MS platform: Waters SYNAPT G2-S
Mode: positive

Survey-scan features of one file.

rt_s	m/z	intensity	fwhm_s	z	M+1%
557	584.472	5.2e3	4	1	29
557	250.178	1.0e3	10	-	-
557	677.424	5.7e2	7	-	-
557	731.495	5.4e2	6	-	-
557	617.425	5.3e2	9	1	46
557	362.303	4.3e2	7	-	-
557	266.173	4.2e2	9	-	-
557	666.478	3.8e2	6	-	-
557	885.608	3.6e2	21	1	76
557	173.078	3.1e2	58	-	-
558	496.421	5.9e3	5	1	33
558	864.676	2.0e3	24	-	-
558	479.393	1.9e3	6	-	-
558	511.360	1.3e3	4	-	-
558	747.464	1.0e3	7	1	62
558	709.508	8.0e2	7	1	61
558	371.127	6.5e2	10	-	-
558	236.168	4.7e2	10	-	-
558	469.327	4.4e2	18	-	-
558	841.572	4.3e2	9	-	-
558	775.518	3.5e2	5	-	-
558	776.519	3.1e2	8	-	-
559	638.483	6.9e3	8	1	43
559	435.368	4.5e3	6	-	-
559	594.456	3.7e3	6	1	36
559	555.387	3.3e3	4	1	28
559	325.271	3.2e3	4	-	-
559	369.297	2.9e3	7	-	-
559	452.395	2.9e3	3	-	-
559	615.386	2.8e3	4	1	40
559	309.279	2.8e3	6	1	24
559	659.411	2.3e3	6	1	41
559	621.457	1.9e3	7	1	38
559	385.271	1.6e3	6	-	-
559	571.359	1.6e3	5	1	47
559	703.439	1.5e3	7	1	39
559	151.097	1.5e3	3	-	-
559	533.405	1.3e3	4	-	-
559	665.483	1.3e3	6	-	-
559	133.086	1.3e3	4	-	-
559	687.465	1.0e3	6	-	-
559	550.429	9.1e2	6	-	-
559	821.651	8.6e2	22	-	-
559	512.370	8.2e2	9	-	-
559	473.307	6.3e2	7	-	-
559	429.299	4.9e2	8	-	-
559	841.580	4.7e2	7	-	-
559	355.153	4.3e2	8	-	-
559	731.483	4.1e2	6	-	-
559	621.361	3.7e2	33	-	-
559	387.101	3.5e2	9	-	-
561	599.413	3.2e3	5	1	37
561	577.431	2.8e3	5	1	32
561	643.438	1.9e3	5	1	49
561	732.508	9.2e2	40	-	-
561	392.314	6.7e2	3	-	-
561	417.336	3.6e2	5	-	-
561	866.695	3.2e2	14	-	-
562	643.445	8.5e2	8	-	-
562	794.634	7.6e2	18	1	39
562	550.342	5.1e2	72	-	-
563	865.675	8.9e2	19	-	-
563	489.209	7.8e2	10	-	-
563	357.211	7.7e2	20	-	-
563	550.345	4.7e2	15	-	-
564	952.729	3.7e2	24	-	-
565	904.692	1.2e3	7	-	-
565	297.240	7.4e2	8	-	-
565	556.410	6.9e2	15	-	-
565	522.596	4.9e2	12	-	-
566	355.284	1.6e3	7	-	-
566	544.456	1.4e3	6	-	-
566	415.153	1.3e3	5	-	-
566	516.426	1.3e3	8	-	-
566	327.253	1.1e3	7	-	-
566	399.179	1.1e3	6	-	-
566	824.768	1.0e3	5	-	-
566	810.752	7.9e2	10	-	-
566	414.430	7.9e2	5	-	-
566	269.099	7.6e2	7	-	-
566	439.426	7.5e2	5	-	-
566	850.781	6.4e2	10	-	-
566	831.677	6.1e2	9	1	43
566	705.503	5.7e2	9	-	-
566	857.698	5.6e2	22	-	-
566	794.723	5.2e2	8	-	-
566	566.387	5.0e2	28	-	-
566	484.253	4.9e2	6	-	-
566	896.771	4.7e2	9	-	-
566	537.486	4.6e2	11	-	-
566	789.634	4.4e2	28	-	-
566	488.393	4.3e2	8	-	-
566	761.600	4.3e2	11	-	-
566	815.704	4.3e2	12	-	-
566	855.738	4.3e2	24	-	-
566	898.777	4.2e2	14	-	-
566	801.697	4.1e2	25	-	-
566	782.720	4.0e2	13	-	-
566	337.273	3.9e2	21	-	-
566	538.353	3.8e2	15	-	-
